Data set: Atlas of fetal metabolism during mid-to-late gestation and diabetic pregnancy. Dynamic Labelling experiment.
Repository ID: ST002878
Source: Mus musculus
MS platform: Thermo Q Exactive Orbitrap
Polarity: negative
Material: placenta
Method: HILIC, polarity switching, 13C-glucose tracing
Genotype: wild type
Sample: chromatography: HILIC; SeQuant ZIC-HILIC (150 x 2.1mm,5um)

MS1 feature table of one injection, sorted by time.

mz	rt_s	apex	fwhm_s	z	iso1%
612.7942	704	7.8e3	27	-	-
241.1437	704	6.9e3	57	-	-
206.9488	707	1.2e5	390	-	-
128.0703	707	5.5e4	17	-	-
440.8590	707	3.7e4	117	-	-
506.8300	707	1.6e4	104	-	-
178.0531	707	1.1e4	117	-	-
226.1075	707	9.8e3	81	-	-
359.8903	707	9.8e3	87	-	-
400.8666	711	1.2e5	117	-	-
277.9238	711	7.2e4	172	-	-
274.8799	711	2.1e4	77	-	-
393.9555	711	2.1e4	175	-	-
146.9646	711	1.6e4	51	-	-
361.0028	711	1.6e4	158	-	-
522.8026	711	1.1e4	104	-	-
149.0594	711	1.0e4	80	-	-
219.9388	711	9.7e3	54	-	-
229.9178	711	8.0e3	34	-	-
520.8083	711	7.6e3	37	-	-
211.1330	711	7.0e3	27	-	-
138.9090	714	2.0e4	67	-	-
258.9026	714	1.4e4	165	-	-
413.9585	714	1.2e4	158	-	-
210.0797	714	1.2e4	114	-	-
224.9055	714	9.5e3	74	-	-
202.9514	714	9.5e3	54	-	-
386.1807	714	8.8e3	54	-	-
108.0441	714	7.1e3	23	-	-
384.8570	714	7.0e3	27	-	-
215.0916	714	6.1e3	20	-	-
171.9590	717	4.5e4	363	-	-
198.9531	717	3.1e4	771	-	-
320.8947	717	2.7e4	131	-	-
360.8869	717	1.8e4	162	-	-
433.9479	717	1.6e4	168	-	-
110.9385	717	1.1e4	107	-	-
284.8663	717	1.1e4	57	-	-
605.8833	717	9.1e3	57	-	-
234.9315	717	8.4e3	80	-	-
108.0553	717	8.1e3	17	-	-
319.8980	717	8.0e3	44	-	-
450.8287	717	7.0e3	40	-	-
135.0800	717	6.9e3	33	-	-
312.9133	721	7.5e4	168	-	-
268.9236	721	6.6e4	168	-	-
417.9741	721	5.4e4	124	-	-
483.9456	721	3.5e4	121	-	-
327.9841	721	1.8e4	483	-	-
116.9237	721	1.3e4	30	-	-
246.9031	721	9.6e3	64	-	-
448.8372	721	9.0e3	104	-	-
272.9209	721	8.7e3	37	-	-
348.8815	721	8.6e3	57	-	-
240.9489	721	7.8e3	71	-	-
94.0284	721	7.4e3	23	-	-
129.9988	721	6.9e3	17	-	-
434.8535	724	1.1e4	104	-	-
216.9331	724	1.0e4	57	-	-
466.9667	724	1.0e4	54	-	-
347.8849	724	9.6e3	34	-	-
485.1970	727	6.2e4	27	1	24
209.0079	727	2.5e4	13	-	-
523.9378	727	2.2e4	118	-	-
166.0458	727	1.7e4	171	-	-
116.9229	727	1.6e4	123	-	-
134.8932	731	7.9e4	54	-	-
589.9094	731	2.0e4	118	-	-
367.1085	731	1.9e4	23	-	-
167.0525	731	1.8e4	538	-	-
507.1788	731	1.1e4	17	-	-
135.8933	731	8.7e3	47	-	-
141.0543	731	8.5e3	94	-	-
151.0499	731	7.5e3	30	-	-
345.1266	734	3.1e4	27	-	-
187.1187	734	1.9e4	17	-	-
246.0563	734	1.5e4	51	-	-
105.0543	734	1.0e4	177	-	-
136.0390	734	9.9e3	104	-	-
377.1409	734	9.0e3	40	-	-
352.0024	734	8.4e3	30	-	-
136.8902	738	2.7e4	54	-	-
286.8895	738	1.8e4	64	-	-
217.0714	738	1.3e4	13	-	-
199.1051	738	1.0e4	13	-	-
539.9118	738	9.6e3	70	-	-
194.9386	741	2.3e4	480	-	-
101.9794	741	8.7e3	47	-	-
246.8970	744	2.2e4	50	-	-
120.9950	744	1.7e4	165	-	-
180.9248	744	1.5e4	47	-	-
482.8232	744	1.5e4	104	-	-
368.8822	744	8.7e3	98	-	-
300.9158	744	8.6e3	61	-	-
352.8602	748	1.2e4	34	-	-
164.8941	748	7.8e3	24	-	-
255.9178	748	7.0e3	24	-	-
382.8640	751	1.4e4	111	-	-
266.9283	751	1.3e4	114	-	-
417.1786	751	9.1e3	27	-	-
377.9817	754	8.2e4	131	-	-
316.8915	754	1.9e4	107	-	-
476.8177	754	1.0e4	67	-	-
305.2146	754	9.5e3	104	-	-
210.9304	754	8.9e3	34	-	-
234.9204	758	7.7e3	30	-	-
208.9334	761	1.8e4	54	-	-
154.0496	761	1.0e4	83	-	-
386.0069	764	1.3e5	13	-	-
172.0602	764	7.9e4	13	-	-
407.9888	764	7.2e4	13	-	-
110.0233	764	6.3e4	20	-	-
146.0444	764	4.9e4	13	-	-
111.0074	764	4.7e4	23	-	-
159.5261	764	4.3e4	13	-	-
128.5259	764	3.9e4	13	-	-
336.8983	764	1.4e4	155	-	-
111.9360	768	7.6e3	47	-	-
203.0557	771	4.7e4	23	-	-
205.0529	771	1.6e4	16	-	-
462.9898	774	6.9e4	33	-	-
356.1849	774	5.6e4	30	-	-
210.0847	774	2.4e4	36	-	-
406.0183	774	2.2e4	26	-	-
482.9719	774	1.6e4	20	-	-
135.0284	774	1.1e4	85	-	-
116.9195	774	9.9e3	56	-	-
379.0410	774	9.8e3	17	-	-
235.1805	774	9.7e3	299	-	-
319.0624	778	1.2e5	20	-	-
230.0747	778	1.1e5	23	-	-
397.0179	778	1.1e5	26	-	-
115.9193	778	9.3e4	325	-	-
265.0563	778	6.7e4	23	-	-
459.1412	778	6.3e4	17	-	-
223.0869	778	5.4e4	23	-	-
525.1123	778	5.4e4	17	-	-
251.0616	778	5.4e4	20	-	-
419.1487	778	5.0e4	13	-	-
440.1046	778	5.0e4	23	-	-
143.0812	778	4.8e4	29	-	-
372.9994	778	4.8e4	23	-	-
181.0579	778	4.7e4	26	-	-
300.0545	778	4.5e4	23	-	-
374.1330	778	4.5e4	23	-	-
287.0382	778	4.3e4	23	-	-
327.0305	778	4.1e4	26	-	-
334.1408	778	3.8e4	23	-	-
307.0281	778	3.6e4	23	-	-
565.1048	778	3.5e4	17	-	-
146.0940	778	3.5e4	23	-	-
353.1771	778	3.3e4	17	-	-
263.0797	778	3.2e4	26	-	-
480.0970	778	3.0e4	26	-	-
269.0723	778	3.0e4	20	-	-
141.0656	778	2.8e4	33	-	-
631.0764	778	2.8e4	17	-	-
199.0687	778	2.5e4	26	-	-
393.0024	778	2.4e4	26	-	-
329.1586	778	2.3e4	20	-	-
205.0762	778	2.3e4	17	-	-
131.0351	778	2.2e4	90	-	-
329.0512	778	1.7e4	20	-	-
165.0630	778	1.6e4	23	-	-
340.0463	778	1.5e4	17	-	-
267.0359	778	1.5e4	17	-	-
363.0388	778	1.5e4	26	-	-
477.1067	778	1.5e4	13	-	-
301.0648	778	1.4e4	17	-	-
146.9646	778	1.4e4	33	-	-
341.0566	778	1.3e4	23	-	-
255.0389	778	1.2e4	113	-	-
457.0185	778	1.2e4	13	-	-
331.0464	778	1.1e4	13	-	-
262.1441	778	9.8e3	242	-	-
184.0607	778	7.5e3	53	-	-
412.9920	781	3.1e4	29	-	-
294.1782	781	1.5e4	880	-	-
225.0822	781	1.5e4	13	-	-
671.0683	781	1.4e4	13	-	-
163.0473	781	1.0e4	13	-	-
544.9462	781	9.6e3	20	-	-
504.9535	781	9.6e3	13	-	-
172.9913	781	9.0e3	175	-	-
307.1655	781	8.5e3	39	-	-
229.0794	784	6.3e4	40	-	-
337.1847	784	3.7e4	33	-	-
478.9635	784	2.5e4	29	-	-
568.9532	784	2.1e4	36	-	-
432.9947	784	1.7e4	29	-	-
236.1043	784	1.5e4	698	-	-
518.9558	784	1.3e4	29	-	-
369.0433	784	1.2e4	17	-	-
297.0461	784	1.1e4	510	-	-
264.1597	784	1.1e4	403	-	-
226.1075	784	1.1e4	46	-	-
586.0611	784	9.9e3	26	-	-
207.1378	784	8.0e3	33	-	-
174.9608	784	8.0e3	52	-	-
194.0898	788	5.7e4	43	-	-
